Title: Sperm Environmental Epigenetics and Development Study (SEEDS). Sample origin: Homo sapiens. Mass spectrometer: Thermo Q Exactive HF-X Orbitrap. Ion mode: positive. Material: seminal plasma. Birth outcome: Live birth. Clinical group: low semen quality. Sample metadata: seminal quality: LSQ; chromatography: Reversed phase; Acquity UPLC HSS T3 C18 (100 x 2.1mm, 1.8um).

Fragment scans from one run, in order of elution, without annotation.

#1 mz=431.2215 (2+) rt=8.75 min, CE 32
m/e & Intensity \\
72.0808 & 245 \\
84.0443 & 490 \\
84.0810 & 225 \\
88.0395 & 999 \\
110.0710 & 601 \\
133.0611 & 658 \\
156.0766 & 303 \\
227.0650 & 187 \\
299.2002 & 554 \\
317.2119 & 484 \\
360.2552 & 202 \\
395.1678 & 175 \\
413.7059 & 209 \\
421.7873 & 287 \\
422.7068 & 245 \\
444.2823 & 303 \\
490.2898 & 289 \\
601.3295 & 220 \\

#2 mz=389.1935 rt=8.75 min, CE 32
m/e & Intensity \\
84.0798 & 12 \\
272.1011 & 10 \\
273.1131 & 7 \\
357.0832 & 9 \\
371.1734 & 12 \\
389.1931 & 999 \\

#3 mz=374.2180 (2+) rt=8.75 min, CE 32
m/e & Intensity \\
80.4770 & 134 \\
84.0441 & 287 \\
84.0806 & 311 \\
102.0549 & 187 \\
110.0708 & 363 \\
129.1026 & 150 \\
136.0872 & 247 \\
220.9944 & 166 \\
248.2118 & 133 \\
299.2013 & 175 \\
317.0784 & 133 \\
356.2154 & 294 \\
365.2142 & 999 \\
365.7111 & 172 \\
413.2168 & 308 \\
667.9473 & 143 \\

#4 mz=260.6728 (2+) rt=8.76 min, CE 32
m/e & Intensity \\
84.0807 & 145 \\
84.9599 & 97 \\
167.9173 & 137 \\
168.9252 & 343 \\
183.9131 & 229 \\
185.9286 & 442 \\
186.9349 & 148 \\
201.0436 & 135 \\
203.9387 & 434 \\
213.9213 & 122 \\
213.9597 & 588 \\
227.9346 & 120 \\
227.9817 & 112 \\
231.9694 & 343 \\
251.1702 & 101 \\
418.2982 & 349 \\
463.3170 & 999 \\
464.3219 & 263 \\

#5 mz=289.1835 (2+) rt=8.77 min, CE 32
m/e & Intensity \\
84.9601 & 99 \\
87.0549 & 153 \\
110.0703 & 120 \\
130.0518 & 104 \\
218.6507 & 233 \\
227.6570 & 379 \\
239.1378 & 136 \\
239.6352 & 166 \\
242.6720 & 361 \\
242.9318 & 129 \\
250.6569 & 133 \\
265.6747 & 999 \\
266.1765 & 193 \\
280.1667 & 112 \\
280.6717 & 101 \\
289.1843 & 275 \\
302.7757 & 107 \\
417.3033 & 111 \\

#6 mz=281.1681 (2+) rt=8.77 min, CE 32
m/e & Intensity \\
60.0449 & 93 \\
70.0655 & 85 \\
81.0698 & 74 \\
111.0811 & 96 \\
114.1024 & 228 \\
134.0970 & 78 \\
139.1142 & 87 \\
183.1042 & 148 \\
235.1663 & 88 \\
253.8815 & 119 \\
258.1671 & 77 \\
263.1637 & 100 \\
272.1638 & 323 \\
276.1990 & 113 \\
283.0307 & 124 \\
299.0614 & 999 \\
299.1314 & 88 \\
335.2430 & 139 \\

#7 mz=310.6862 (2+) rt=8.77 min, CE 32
m/e & Intensity \\
84.0443 & 157 \\
85.0286 & 999 \\
105.0701 & 82 \\
110.0717 & 190 \\
121.1014 & 103 \\
156.0767 & 138 \\
157.0500 & 69 \\
221.1055 & 121 \\
249.0966 & 191 \\
251.1296 & 115 \\
267.1097 & 160 \\
278.6800 & 96 \\
291.2316 & 149 \\
292.6757 & 315 \\
293.1727 & 201 \\
296.9176 & 112 \\
301.6806 & 121 \\
310.6848 & 166 \\

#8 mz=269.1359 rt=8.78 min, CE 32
m/e & Intensity \\
60.0050 & 19 \\
111.0050 & 57 \\
186.8758 & 21 \\
190.0047 & 27 \\
246.1202 & 23 \\
251.1281 & 44 \\
269.1368 & 999 \\

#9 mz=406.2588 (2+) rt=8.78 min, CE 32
m/e & Intensity \\
72.0807 & 265 \\
81.0699 & 712 \\
84.0805 & 373 \\
99.0804 & 500 \\
112.1119 & 138 \\
213.1264 & 243 \\
297.1863 & 422 \\
310.2154 & 140 \\
315.1946 & 253 \\
363.2274 & 527 \\
370.2421 & 159 \\
370.7422 & 154 \\
379.2479 & 286 \\
388.2500 & 361 \\
397.2556 & 354 \\
397.7747 & 251 \\
461.3005 & 999 \\
479.3086 & 344 \\

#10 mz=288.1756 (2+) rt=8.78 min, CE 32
m/e & Intensity \\
84.0448 & 158 \\
85.0285 & 152 \\
85.7649 & 66 \\
86.9115 & 72 \\
99.0440 & 141 \\
110.0718 & 121 \\
130.0504 & 165 \\
151.7450 & 67 \\
242.1727 & 323 \\
242.6752 & 122 \\
242.9334 & 67 \\
265.1728 & 999 \\
265.6766 & 253 \\
288.1757 & 576 \\
302.7910 & 74 \\
407.0958 & 72 \\
419.3293 & 88 \\

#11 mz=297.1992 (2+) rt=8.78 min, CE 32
m/e & Intensity \\
84.0445 & 368 \\
84.0808 & 39 \\
130.0500 & 216 \\
234.1659 & 37 \\
242.6818 & 94 \\
256.6770 & 54 \\
265.0200 & 66 \\
265.6816 & 59 \\
274.1884 & 54 \\
274.6904 & 58 \\
281.0514 & 201 \\
283.0307 & 216 \\
288.1946 & 39 \\
299.0619 & 999 \\
300.0642 & 75 \\
336.2545 & 53 \\
401.3153 & 37 \\
419.3267 & 131 \\

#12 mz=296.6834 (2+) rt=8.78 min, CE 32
m/e & Intensity \\
84.0445 & 235 \\
84.0808 & 42 \\
130.0501 & 141 \\
246.6400 & 42 \\
250.1862 & 67 \\
265.0205 & 81 \\
273.1916 & 75 \\
274.1881 & 47 \\
281.0511 & 196 \\
281.9120 & 43 \\
283.0307 & 190 \\
285.0447 & 36 \\
288.1925 & 40 \\
288.6824 & 33 \\
299.0619 & 999 \\
336.2530 & 45 \\
419.3281 & 101 \\
576.3562 & 40 \\
